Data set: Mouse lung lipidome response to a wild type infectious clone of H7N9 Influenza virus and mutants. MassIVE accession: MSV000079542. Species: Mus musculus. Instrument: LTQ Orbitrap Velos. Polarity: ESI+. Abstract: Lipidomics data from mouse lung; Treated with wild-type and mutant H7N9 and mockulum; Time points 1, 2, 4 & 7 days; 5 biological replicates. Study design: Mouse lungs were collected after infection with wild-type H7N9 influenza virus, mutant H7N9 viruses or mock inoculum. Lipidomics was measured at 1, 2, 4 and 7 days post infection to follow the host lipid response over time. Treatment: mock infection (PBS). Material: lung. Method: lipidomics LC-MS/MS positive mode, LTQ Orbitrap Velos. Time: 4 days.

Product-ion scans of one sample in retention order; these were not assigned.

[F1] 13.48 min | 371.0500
m/z            intensidade
=============================
128.9833       8
146.9252       7
194.9843       9
241.0744       7
259.1286       23
268.2833       4
294.9571       4
311.1562       6
325.2140       2
328.9962       34
329.6732       3
353.2375       12
354.2399       2
355.0835       100

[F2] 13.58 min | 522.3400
m/z            intensidade
=============================
184.0257       24
185.0074       10
185.9964       4
502.4040       4
503.3485       45
504.3398       100
505.2083       3

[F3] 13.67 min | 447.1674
m/z            intensidade
=============================
159.0144       4
176.9811       3
215.1396       9
223.0188       9
241.0961       5
243.1625       2
258.9955       13
271.1955       18
279.0855       23
335.1303       100
335.9880       3
391.0726       83
391.7933       5
431.1814       3

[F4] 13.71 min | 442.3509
m/z            intensidade
=============================
125.0989       7
144.9622       28
165.0706       8
221.1194       24
239.1852       82
245.2118       24
263.2095       21
270.3149       10
271.1515       20
379.3139       18
383.2798       59
397.2503       100
424.2916       31
425.2809       18

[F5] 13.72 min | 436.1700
m/z            intensidade
=============================
297.0969       2
299.0837       10
307.1540       10
373.1882       9
378.2159       2
389.2993       2
390.4221       16
391.1766       100
417.4048       3
418.3259       6
419.2101       4

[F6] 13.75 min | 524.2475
m/z            intensidade
=============================
339.3070       18
401.3972       4
461.4355       2
463.2753       100
464.2814       5
479.3335       5
481.2815       90
482.3134       8
505.3983       11
506.3358       45
507.3515       4

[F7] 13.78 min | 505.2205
m/z            intensidade
=============================
365.2752       30
383.3419       11
408.3400       9
419.3680       17
425.2433       9
443.3551       16
446.2385       13
447.4841       11
450.1946       9
461.2988       74
463.2877       16
487.3038       23
488.3778       100
489.3164       86

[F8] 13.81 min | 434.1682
m/z            intensidade
=============================
167.0423       2
296.9945       17
320.9126       5
321.9145       4
322.9454       12
324.8840       5
353.3130       2
371.1277       17
377.2441       4
378.0818       9
388.9887       100
415.3484       3
416.2855       6
417.3481       3

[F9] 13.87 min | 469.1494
m/z            intensidade
=============================
309.2462       6
375.2085       8
391.3723       7
405.3651       7
406.3867       11
409.4087       7
413.3020       8
423.4053       35
424.4283       27
437.3305       10
450.4529       20
451.4232       100
452.3765       90
453.3039       6

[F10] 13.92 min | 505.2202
m/z            intensidade
=============================
283.1486       4
364.2805       4
417.0433       4
441.6687       3
445.4496       5
446.2336       4
459.3051       4
460.4297       6
468.4768       2
486.3523       9
487.3568       47
488.4114       100
489.1188       5

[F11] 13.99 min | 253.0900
m/z            intensidade
=============================
123.1635       5
151.1059       8
168.9620       5
175.1464       5
177.2153       5
193.1756       8
195.0231       46
197.1259       10
207.2212       12
209.0837       5
210.9794       42
217.1787       17
235.1242       100
236.1133       11

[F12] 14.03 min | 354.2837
m/z            intensidade
=============================
103.0772       100
175.0527       79
309.2209       5
337.2281       38

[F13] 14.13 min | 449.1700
m/z            intensidade
=============================
243.0317       15
258.9649       23
259.9688       19
279.0460       15
280.0848       21
305.1830       14
335.0869       24
336.0263       32
337.1077       54
389.2336       18
391.0995       26
392.0940       100
393.1049       86
431.3102       17

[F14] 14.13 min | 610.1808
m/z            intensidade
=============================
149.0441       45
167.0547       9
184.0723       59
221.0833       53
225.0417       7
239.0937       25
266.9978       17
281.0498       32
285.0083       100
299.0606       41
344.9745       14
355.0682       79
400.9829       25
418.9933       15

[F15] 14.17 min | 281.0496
m/z            intensidade
=============================
123.0543       5
149.1167       4
181.1233       3
207.1256       5
221.0597       35
221.8059       5
223.2082       4
225.1171       3
235.2644       11
239.1730       3
245.2395       18
246.2655       6
263.1846       100
264.1919       11

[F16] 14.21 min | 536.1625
m/z            intensidade
=============================
149.0441       55
167.0545       12
184.0723       9
221.0829       12
223.0622       11
225.0415       4
239.0935       6
281.0497       78
299.0603       100
326.9636       7
341.0161       10
344.9746       24
359.0265       15
415.0347       48

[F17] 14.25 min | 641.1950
m/z            intensidade
=============================
195.0281       71
341.2975       23
342.3933       29
456.3944       81
554.4268       20
564.6115       20
578.4641       17
581.3141       18
596.3747       26
597.2506       33
605.0340       21
622.4861       30
623.4832       100
624.4977       47

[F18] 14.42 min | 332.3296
m/z            intensidade
=============================
91.0618        3
119.0169       77
136.0063       10
212.1656       100
212.9944       4
214.2217       20
240.2469       5
269.1932       3
287.1100       10
290.2186       7
314.1794       4
315.1574       6
332.3337       70

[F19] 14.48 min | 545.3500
m/z            intensidade
=============================
104.1066       44
105.1099       8
184.0724       100
185.0761       21
527.3307       9

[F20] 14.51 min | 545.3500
m/z            intensidade
=============================
183.9978       20
185.1334       8
415.3813       3
482.4359       5
485.2750       7
486.1443       3
487.4454       5
499.3179       4
500.3541       9
513.3969       2
527.3410       100
528.2484       10
537.8978       2

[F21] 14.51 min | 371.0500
m/z            intensidade
=============================
116.9676       16
118.9833       2
159.0143       3
192.8967       2
195.0351       100
268.9487       8
310.9957       10
329.0063       11
353.0422       4
371.0526       6

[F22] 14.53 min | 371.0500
m/z            intensidade
=============================
128.9735       30
146.9964       19
194.9782       19
241.1241       26
259.1645       81
259.8922       8
269.1135       6
295.1026       10
311.1276       12
326.2947       7
329.0424       100
353.1893       38
354.2443       10
355.1368       32

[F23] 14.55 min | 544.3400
m/z            intensidade
=============================
183.9591       28
481.3057       3
499.1632       30
526.3306       100
527.4895       5

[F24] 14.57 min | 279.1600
m/z            intensidade
=============================
123.1025       2
148.9625       25
166.8740       4
191.1871       2
204.9900       100
219.1254       3
221.1808       5
233.2444       4
243.1917       6
251.2161       3
261.1872       33
262.2038       4

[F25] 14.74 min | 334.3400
m/z            intensidade
=============================
119.0851       29
120.0884       37
121.0917       11
212.2364       3
213.2396       9
214.2430       6
215.2550       2
216.2589       1
334.3366       100

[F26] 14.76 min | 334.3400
m/z            intensidade
=============================
113.0565       10
119.0827       52
120.1305       66
121.0556       19
213.1866       85
214.2597       76
215.2534       20
271.1412       8
274.2247       15
275.1085       10
289.2031       12
316.1859       27
317.1918       22
334.3357       100

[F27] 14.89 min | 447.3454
m/z            intensidade
=============================
141.0788       59
149.1057       9
182.9827       33
265.2878       14
289.1062       100
307.1914       42
335.1337       17
353.3442       13
384.2782       9
389.2144       7
391.1823       38
429.2224       33
430.3294       11
431.1643       84

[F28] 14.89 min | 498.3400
m/z            intensidade
=============================
104.1066       4
184.0723       100
185.0760       39
186.0768       30
480.3337       4
498.3440       5

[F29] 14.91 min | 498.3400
m/z            intensidade
=============================
184.0066       68
184.9818       33
185.9927       25
435.3333       4
443.0928       8
453.2701       6
478.4100       5
480.2967       100
481.2763       9

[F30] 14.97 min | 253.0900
m/z            intensidade
=============================
111.0972       6
123.0987       5
165.1431       4
169.1509       6
175.1418       4
177.0924       5
179.1743       5
193.1249       15
194.9708       46
197.1128       11
207.1820       19
210.9249       53
217.1155       31
235.1225       100

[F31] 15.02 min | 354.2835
m/z            intensidade
=============================
103.0458       100
175.0069       80
266.9781       2
308.2112       4
309.2041       4
319.2409       2
336.3244       12
337.2232       32

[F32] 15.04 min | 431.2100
m/z            intensidade
=============================
95.0253        3
98.9837        22
140.9853       1
161.0717       3
208.9517       8
210.9488       4
225.0425       12
225.0661       5
311.2920       1
320.9179       2
337.1916       2
343.0128       2
361.0234       2
431.2088       100

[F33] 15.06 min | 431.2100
m/z            intensidade
=============================
208.9520       9
224.9888       71
237.0158       14
311.2732       11
318.8182       56
319.8228       6
320.8806       100
321.8982       6
337.1565       19
343.0307       33
375.1520       24
386.2088       8
413.1830       31
414.2476       9

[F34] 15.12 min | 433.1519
m/z            intensidade
=============================
210.9551       6
215.1613       8
223.0330       8
271.1174       13
275.1450       7
279.0872       25
289.1413       6
320.8940       81
322.8852       40
335.1287       100
377.0741       95
378.0436       7
388.2408       6
415.3200       15

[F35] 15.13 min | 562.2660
m/z            intensidade
=============================
100.1120       6
184.0724       60
213.1621       5
215.1410       16
223.0506       14
271.2045       23
274.1171       5
279.1134       42
321.0279       30
335.1747       38
377.0901       58
399.3464       5
416.9470       5
433.1514       100

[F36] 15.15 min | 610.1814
m/z            intensidade
=============================
149.0441       17
184.0723       16
221.0831       30
239.0935       13
266.9975       5
281.0498       14
285.0082       30
299.0603       21
344.9748       4
355.0681       100
400.9830       11
415.0346       9
418.9929       7
425.3233       6

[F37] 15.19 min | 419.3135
m/z            intensidade
=============================
85.0598        15
127.0436       58
149.0145       9
159.0924       10
265.2887       8
275.1211       100
293.1342       37
359.1060       8
363.2144       11
373.6653       6
374.3469       7
383.6584       11
401.2753       46
402.3009       11

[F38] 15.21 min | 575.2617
m/z            intensidade
=============================
390.2819       43
434.3503       16
445.6929       12
470.3629       18
477.3707       16
501.3521       13
504.2115       26
512.4954       17
515.1851       33
517.3806       23
529.2143       16
530.4216       81
557.4258       100
558.3092       23

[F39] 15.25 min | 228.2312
m/z            intensidade
=============================
88.1056        9
126.1088       6
128.1261       10
155.0769       4
169.1107       14
170.0968       11
172.1160       4
183.1700       7
184.1291       6
186.1275       11
192.2157       34
193.1559       11
210.0815       100
211.0697       36

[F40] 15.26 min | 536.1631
m/z            intensidade
=============================
149.0442       59
167.0546       14
221.0833       13
223.0623       10
225.0412       5
239.0936       6
281.0499       80
299.0604       100
326.9644       6
341.0164       11
344.9748       24
359.0267       16
395.2770       5
415.0348       47

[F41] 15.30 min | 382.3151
m/z            intensidade
=============================
103.0725       100
175.0072       54
283.3003       5
308.2323       7
322.2593       8
324.3246       8
327.1542       25
336.1505       5
337.2969       42
340.2465       13
346.1245       11
347.2596       8
364.3604       43
365.3088       20

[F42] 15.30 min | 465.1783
m/z            intensidade
=============================
117.0094       6
175.0158       3
181.0252       4
184.0725       8
255.1686       5
321.0255       5
331.1291       92
369.1808       16
377.0896       40
387.1915       51
409.0594       5
409.1168       9
433.1518       100
447.1677       5

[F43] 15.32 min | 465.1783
m/z            intensidade
=============================
331.1851       3
341.3609       3
377.2065       8
387.2089       69
405.2134       5
406.0342       3
409.1447       32
410.0157       3
420.3815       9
421.1699       2
433.1458       100
434.0044       4
447.3816       31
448.1601       14

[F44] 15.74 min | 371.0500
m/z            intensidade
=============================
129.0169       16
146.9886       12
195.0089       20
241.1300       16
259.1182       45
268.2687       4
295.0450       9
311.0438       12
313.1332       4
325.2090       5
328.9940       100
335.2303       5
353.1807       31
355.0767       22

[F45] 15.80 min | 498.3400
m/z            intensidade
=============================
104.1065       52
105.1097       17
106.1103       3
184.0722       100
185.0759       41
186.0766       31
480.3324       10
498.3428       23

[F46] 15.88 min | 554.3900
m/z            intensidade
=============================
283.9561       2
327.2624       2
413.2831       10
491.4040       6
495.2080       2
496.3697       100
497.3141       3
498.3343       2
509.4246       22
536.3677       12
537.4015       6
554.3937       5

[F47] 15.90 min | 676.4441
m/z            intensidade
=============================
184.0304       12
491.5878       9
518.4294       9
569.6301       7
573.1993       8
578.4218       7
613.5453       4
617.5101       6
618.5062       100
620.5051       3
633.5954       4
640.4930       4
658.5278       26
659.5036       6

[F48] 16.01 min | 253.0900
m/z            intensidade
=============================
81.1063        3
123.0323       4
133.1051       3
151.1988       4
169.1005       9
193.1392       9
195.0362       33
197.1058       10
207.2081       11
210.9732       73
217.1802       16
225.1944       7
235.1368       100
236.1463       5

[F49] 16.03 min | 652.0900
m/z            intensidade
=============================
171.0043       11
184.0106       6
341.2331       3
467.3620       22
511.5034       3
622.2225       3
633.4006       5
634.8328       100
635.5878       3

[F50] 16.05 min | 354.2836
m/z            intensidade
=============================
103.0533       100
175.0671       69
267.0962       2
309.3079       3
336.3521       12
337.2621       34

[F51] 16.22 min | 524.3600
m/z            intensidade
=============================
184.0099       100
185.0094       19
186.0236       12
273.1653       4
339.2576       12
461.1866       5
478.3232       3
479.3494       8
496.3546       4
504.4101       2
505.3933       14
506.3994       72
507.4341       4

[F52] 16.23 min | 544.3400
m/z            intensidade
=============================
100.1116       2
104.1066       12
146.9812       60
184.0724       21
339.2882       28
361.2697       4
485.2614       100
544.3360       38

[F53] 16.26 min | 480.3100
m/z            intensidade
=============================
124.9992       18
163.0148       25
164.0177       10
165.0185       6
181.0243       10
184.0725       11
420.2573       29
421.2599       100

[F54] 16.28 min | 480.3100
m/z            intensidade
=============================
339.2949       100
339.9716       5
420.2974       5
421.3055       4
462.3189       12

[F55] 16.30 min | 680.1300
m/z            intensidade
=============================
184.0962       7
495.4075       14
496.4362       6
517.1422       6
518.3760       100
539.4124       6
564.4020       5
604.2622       10
620.5532       5
622.4127       5
636.8250       5
661.5910       10
662.5789       60
663.4122       6

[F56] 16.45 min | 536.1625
m/z            intensidade
=============================
147.0650       3
149.0441       59
167.0546       12
221.0831       10
223.0622       8
225.0420       4
239.0939       5
281.0498       76
299.0603       100
326.9642       6
341.0160       10
344.9746       24
359.0267       15
415.0346       42

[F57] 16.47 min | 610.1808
m/z            intensidade
=============================
149.0441       49
167.0545       10
184.0723       50
221.0830       57
225.0417       8
239.0936       26
266.9970       14
281.0496       33
285.0082       100
299.0602       48
344.9737       16
355.0681       100
400.9827       27
418.9929       14

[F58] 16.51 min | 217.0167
m/z            intensidade
=============================
115.0547       7
119.0819       9
129.0828       7
155.0416       33
157.0670       48
158.0114       6
172.1628       7
173.0753       51
175.9146       82
180.1699       7
182.1354       6
189.1324       8
199.0407       100
200.0448       13

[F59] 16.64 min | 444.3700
m/z            intensidade
=============================
144.9901       43
247.2154       14
265.3045       25
283.2453       20
337.2445       11
363.3025       14
367.3480       69
373.2683       34
381.3008       45
385.3207       100
386.2835       10
399.3197       53
426.3781       28
427.3394       21

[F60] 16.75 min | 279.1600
m/z            intensidade
=============================
148.9284       20
163.0658       2
166.9709       13
195.0759       2
204.9677       100
219.2066       2
243.2380       5
251.2221       3
261.2059       33

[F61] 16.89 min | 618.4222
m/z            intensidade
=============================
117.0542       28
121.0643       5
133.0854       2
135.0799       4
161.0802       4
165.0903       5
185.0972       100
186.1049       2
226.0133       2
229.0867       2
247.2044       9
291.2306       11
515.3273       3
574.4006       23

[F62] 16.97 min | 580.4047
m/z            intensidade
=============================
184.0107       100
364.2676       9
433.1177       7
439.4070       60
482.5463       9
517.5365       16
520.4694       6
522.4318       44
524.3862       15
535.4208       35
544.6302       5
550.4380       6
562.4751       35
563.4050       8

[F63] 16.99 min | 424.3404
m/z            intensidade
=============================
135.0680       4
221.2000       4
230.2816       3
245.1762       12
263.2261       19
281.1819       4
295.9713       5
361.3169       5
365.2574       100
366.2285       6
379.3637       16
402.4378       17
406.1864       19
407.3227       14

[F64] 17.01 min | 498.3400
m/z            intensidade
=============================
104.1428       5
184.0106       14
185.0109       5
186.0071       6
399.3148       2
417.3773       2
435.2854       12
437.2155       11
438.3264       2
453.2597       8
463.3138       3
478.4228       4
480.3672       100
481.3804       8

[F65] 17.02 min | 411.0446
m/z            intensidade
=============================
95.0854        5
109.1009       6
130.0847       4
217.0167       100
307.1536       5
312.3625       2
327.0762       33
350.3028       7
351.3074       4
369.1219       5
411.0469       3

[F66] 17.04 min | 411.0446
m/z            intensidade
=============================
216.9911       100
350.3961       3
351.3369       8
367.2976       2
369.2344       7
392.4648       3
393.2130       13
394.3147       2

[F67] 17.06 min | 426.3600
m/z            intensidade
=============================
241.1855       7
247.2566       12
255.1589       13
265.2347       26
269.1735       16
283.2254       19
297.2004       20
311.2895       17
325.2494       6
366.3601       10
367.3099       100
381.3351       43
408.3866       12
409.4404       7

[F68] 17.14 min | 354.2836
m/z            intensidade
=============================
103.0482       100
175.0886       74
266.9828       3
309.3710       2
336.3854       12
337.2596       34

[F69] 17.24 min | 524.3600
m/z            intensidade
=============================
104.1065       46
105.1098       13
167.9787       6
184.0722       100
185.0759       34
186.0765       22
463.2168       23
506.3469       10
524.3586       17

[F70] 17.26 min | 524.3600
m/z            intensidade
=============================
184.0157       29
185.0063       10
186.0029       4
339.2689       3
463.2411       7
479.3875       2
504.4305       4
505.4056       79
506.3848       100
507.3756       2

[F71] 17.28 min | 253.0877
m/z            intensidade
=============================
121.0435       3
137.1146       5
147.1465       5
165.2083       3
169.0990       7
179.1101       4
193.1869       11
195.0593       34
196.9979       9
211.0122       55
211.9627       6
225.2654       5
235.1730       100
236.1992       13

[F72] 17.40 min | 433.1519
m/z            intensidade
=============================
159.0930       3
215.0971       9
222.9830       6
244.9363       7
271.1864       14
279.0719       26
279.7805       2
320.9452       35
322.9115       9
335.1351       100
376.3727       3
377.0769       88
414.3316       2
415.3235       7

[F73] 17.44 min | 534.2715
m/z            intensidade
=============================
433.1526       100
433.8928       5
478.1790       33
489.0883       15

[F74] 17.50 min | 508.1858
m/z            intensidade
=============================
90.0028        6
130.0801       6
146.1845       5
223.0621       59
278.8553       5
281.0488       28
285.0066       7
297.0805       8
299.0599       49
335.6844       6
355.0681       38
359.0272       7
367.2824       100
451.7222       7

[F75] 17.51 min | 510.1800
m/z            intensidade
=============================
100.1119       2
104.1065       20
157.0497       2
184.0723       100
223.0613       4
225.0583       3
283.0484       3
301.0580       2
357.0653       4
492.3466       3

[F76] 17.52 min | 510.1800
m/z            intensidade
=============================
148.9800       5
184.0073       9
222.9945       7
225.0187       7
297.0391       5
299.0475       10
371.1066       6
372.1089       6
373.0792       34
446.2768       6
447.1245       61
463.9462       8
465.0587       100
492.3489       14

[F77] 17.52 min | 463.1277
m/z            intensidade
=============================
95.9560        39
123.1649       37
197.0188       58
272.1935       37
297.1240       100
305.8258       53
373.0016       44
420.4194       44

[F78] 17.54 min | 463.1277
m/z            intensidade
=============================
123.0836       4
197.0796       5
297.2266       14
400.3549       8
401.2731       5
403.0949       8
407.2649       7
417.5097       7
418.3262       13
419.3557       9
420.3097       12
427.3144       4
445.4313       48
446.1879       100

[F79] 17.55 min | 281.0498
m/z            intensidade
=============================
109.1404       4
123.0961       5
133.0870       3
165.1406       4
207.1264       4
221.0900       11
235.1873       8
239.0140       5
245.1896       20
246.2095       9
262.2061       3
263.2082       100
264.2689       26
264.9890       3

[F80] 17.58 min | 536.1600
m/z            intensidade
=============================
149.0440       61
167.0544       13
221.0831       13
223.0621       10
239.0934       6
281.0497       83
299.0602       100
326.9643       6
341.0159       9
344.9744       24
359.0268       16
415.0343       45
417.8546       6
476.8678       5

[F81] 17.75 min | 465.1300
m/z            intensidade
=============================
103.1349       8
117.0088       8
192.9711       11
195.0407       15
213.0510       100
257.0527       8
259.0116       100
275.2741       8
285.2911       8
333.3447       8
353.2400       8
363.1389       8
409.1138       21
447.1561       8

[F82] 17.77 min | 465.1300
m/z            intensidade
=============================
113.0582       12
171.1795       8
213.0648       25
258.9912       100
307.2656       9
405.3455       16
407.2445       10
409.1606       61
419.3415       18
420.2935       39
429.4045       13
446.3764       21
447.3701       60
448.1347       39

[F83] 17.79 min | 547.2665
m/z            intensidade
=============================
184.1056       10
293.2207       10
362.3502       9
442.3688       10
485.6577       7
486.7361       6
487.4577       10
489.0362       18
491.2544       17
502.3230       17
511.4694       8
528.5289       27
529.4308       100
530.3647       43

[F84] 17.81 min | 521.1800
m/z            intensidade
=============================
184.0918       15
313.3062       15
458.2433       14
461.2800       31
463.3043       21
465.0812       20
475.4283       17
476.3114       20
478.4007       15
489.3495       22
502.4460       63
503.4205       100
504.4011       12
512.9480       43

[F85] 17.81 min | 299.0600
m/z            intensidade
=============================
99.9490        35
114.0917       47
135.0791       60
224.1985       34
235.0119       39
249.0374       100
264.7235       35

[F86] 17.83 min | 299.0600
m/z            intensidade
=============================
183.0918       6
197.1949       6
199.0828       18
239.2065       16
240.9248       6
243.2032       6
253.1696       15
256.1848       22
257.0739       8
263.2371       12
267.1052       23
281.2522       43
282.1526       11
282.9893       100

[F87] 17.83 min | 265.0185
m/z            intensidade
=============================
95.0853        2
97.1009        1
109.1008       2
121.1006       1
123.0799       1
123.1169       1
135.1159       1
149.1318       1
163.1093       1
193.1692       2
246.1831       1
247.2411       1
248.9865       1
265.0187       100

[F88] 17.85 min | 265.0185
m/z            intensidade
=============================
135.1293       5
149.1433       11
153.0517       5
189.1698       5
193.1469       5
209.2084       8
219.2148       7
221.1420       14
223.0982       5
229.2304       13
237.1514       8
246.2990       8
247.2359       100
248.0952       5

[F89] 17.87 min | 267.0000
m/z            intensidade
=============================
123.0955       6
137.0905       6
155.1403       11
169.1451       11
179.0932       5
193.1321       5
207.0717       12
209.1408       9
211.0714       25
221.1891       11
231.1524       24
239.1770       10
248.2590       5
249.1601       100

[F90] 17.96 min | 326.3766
m/z            intensidade
=============================
163.1453       1
183.0720       1
250.9891       20
266.1834       1
267.1769       2
268.1910       2
281.1573       4
282.2687       1
283.9924       3
291.2184       1
298.2637       1
308.2805       11
309.2694       2
326.3811       100

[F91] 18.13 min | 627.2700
m/z            intensidade
=============================
195.0533       5
269.2923       6
341.3314       100
465.3112       11
528.5054       4
563.5482       4
567.3416       8
569.3786       9
581.7918       4
582.5599       20
583.4858       14
608.4480       10
609.4645       19
610.4541       5
